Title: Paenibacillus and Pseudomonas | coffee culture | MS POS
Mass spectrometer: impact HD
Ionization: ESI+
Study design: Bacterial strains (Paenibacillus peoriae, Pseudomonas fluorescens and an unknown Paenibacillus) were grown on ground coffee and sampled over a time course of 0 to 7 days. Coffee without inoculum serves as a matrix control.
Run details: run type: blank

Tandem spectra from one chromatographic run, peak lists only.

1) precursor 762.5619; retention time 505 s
dominant (50-100%): m/z 685.438
intermediate (10-50%): m/z 100.068 / 686.442
minor (0-10%): m/z 95.999 / 98.052 / 102.084

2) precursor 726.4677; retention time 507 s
dominant (50-100%): m/z 685.439
intermediate (10-50%): m/z 686.442 / 687.445

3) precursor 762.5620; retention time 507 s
dominant (50-100%): m/z 685.438
intermediate (10-50%): m/z 100.068 / 686.440
minor (0-10%): m/z 95.999 / 98.051 / 101.071 / 102.084 / 104.949

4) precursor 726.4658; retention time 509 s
dominant (50-100%): m/z 685.438
intermediate (10-50%): m/z 686.442 / 687.445

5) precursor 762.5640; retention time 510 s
dominant (50-100%): m/z 685.437
intermediate (10-50%): m/z 100.068 / 686.442
minor (0-10%): m/z 96.000 / 98.052 / 102.084

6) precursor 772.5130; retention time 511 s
dominant (50-100%): m/z 110.018 / 685.442 / 687.444
intermediate (10-50%): m/z 686.443 / 688.445
minor (0-10%): m/z 104.950 / 111.021 / 111.050 / 114.086 / 116.067 / 160.983 / 607.394

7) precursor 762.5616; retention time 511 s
dominant (50-100%): m/z 685.438
intermediate (10-50%): m/z 100.068 / 686.441
minor (0-10%): m/z 95.999 / 97.031 / 98.052 / 101.071 / 102.084 / 703.451

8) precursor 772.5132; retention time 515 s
dominant (50-100%): m/z 110.018 / 685.437 / 686.443 / 687.446
intermediate (10-50%): m/z 688.452
minor (0-10%): m/z 111.021 / 111.049 / 112.070 / 114.085 / 116.067 / 235.968 / 689.454 / 769.478 / 770.558

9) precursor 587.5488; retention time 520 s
dominant (50-100%): m/z 587.547
intermediate (10-50%): m/z 585.534
minor (0-10%): m/z 104.948 / 156.952 / 160.984 / 175.004 / 177.000 / 195.062 / 283.264 / 343.211 / 529.891 / 565.907 / 579.937 / 580.922

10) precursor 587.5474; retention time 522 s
dominant (50-100%): m/z 587.548
intermediate (10-50%): m/z 585.534
minor (0-10%): m/z 64.925 / 104.949 / 120.948 / 160.986 / 184.861 / 237.090 / 318.907 / 380.266 / 565.908 / 579.925 / 580.935 / 585.451

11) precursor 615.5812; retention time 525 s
dominant (50-100%): m/z 615.580
minor (0-10%): m/z 104.949 / 122.999 / 157.957 / 160.986 / 196.970 / 253.087 / 266.873 / 559.522 / 613.440 / 613.558

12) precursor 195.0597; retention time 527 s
dominant (50-100%): m/z 138.030
intermediate (10-50%): m/z 110.030 / 123.002 / 195.059
minor (0-10%): m/z 83.013 / 108.997 / 111.034 / 139.035

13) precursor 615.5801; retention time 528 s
dominant (50-100%): m/z 615.580
minor (0-10%): m/z 120.946 / 134.966 / 181.051 / 195.061 / 284.979 / 305.158 / 311.279 / 315.171 / 323.147 / 337.181 / 559.518 / 613.341 / 613.546

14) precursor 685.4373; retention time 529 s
dominant (50-100%): m/z 685.437

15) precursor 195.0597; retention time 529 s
dominant (50-100%): m/z 138.029
intermediate (10-50%): m/z 110.029 / 123.003 / 195.060
minor (0-10%): m/z 108.997 / 139.033

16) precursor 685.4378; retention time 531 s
dominant (50-100%): m/z 685.438

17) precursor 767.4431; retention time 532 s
dominant (50-100%): m/z 685.438
intermediate (10-50%): m/z 686.441 / 687.436
minor (0-10%): m/z 102.085 / 110.018 / 120.947 / 688.447 / 765.424

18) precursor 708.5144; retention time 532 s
dominant (50-100%): m/z 495.262 / 551.324 / 607.387
intermediate (10-50%): m/z 496.263 / 552.330 / 608.394 / 609.396 / 663.456 / 664.463
minor (0-10%): m/z 123.002 / 160.984 / 439.200 / 665.456 / 705.440

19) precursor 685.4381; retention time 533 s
dominant (50-100%): m/z 685.438

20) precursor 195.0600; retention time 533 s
dominant (50-100%): m/z 138.030
intermediate (10-50%): m/z 110.029 / 123.002 / 195.060
minor (0-10%): m/z 83.012 / 98.050 / 108.997 / 139.032

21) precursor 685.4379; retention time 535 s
dominant (50-100%): m/z 685.438

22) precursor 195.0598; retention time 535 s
dominant (50-100%): m/z 138.029
intermediate (10-50%): m/z 110.030 / 195.060
minor (0-10%): m/z 83.013 / 108.998 / 111.030 / 123.004

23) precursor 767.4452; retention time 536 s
dominant (50-100%): m/z 685.439
intermediate (10-50%): m/z 686.439 / 687.444
minor (0-10%): m/z 100.068 / 102.084 / 110.017 / 315.175 / 704.446

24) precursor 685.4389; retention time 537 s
dominant (50-100%): m/z 685.439

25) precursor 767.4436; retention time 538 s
dominant (50-100%): m/z 685.438
intermediate (10-50%): m/z 686.438 / 687.445
minor (0-10%): m/z 102.085 / 104.948 / 110.017 / 186.965 / 765.434

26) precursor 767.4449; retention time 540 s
dominant (50-100%): m/z 685.438
intermediate (10-50%): m/z 686.441 / 687.450
minor (0-10%): m/z 100.068 / 104.949 / 110.017 / 186.967 / 519.259 / 688.445 / 765.417

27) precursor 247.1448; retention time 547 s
dominant (50-100%): m/z 124.048
intermediate (10-50%): m/z 107.017 / 125.050 / 148.051 / 162.963 / 165.079 / 166.975
minor (0-10%): m/z 82.898 / 104.949 / 184.862

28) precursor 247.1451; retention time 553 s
dominant (50-100%): m/z 124.048
intermediate (10-50%): m/z 104.949 / 148.052 / 184.859
minor (0-10%): m/z 82.896 / 107.017 / 107.926 / 125.052 / 165.081 / 166.975

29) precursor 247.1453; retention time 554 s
dominant (50-100%): m/z 124.048
intermediate (10-50%): m/z 107.017 / 107.925 / 125.051 / 148.053
minor (0-10%): m/z 104.948 / 165.079

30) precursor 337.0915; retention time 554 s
dominant (50-100%): m/z 107.018 / 124.048 / 172.058 / 230.115 / 255.124 / 337.090
intermediate (10-50%): m/z 107.925 / 148.051 / 184.863 / 213.088 / 214.089 / 231.120
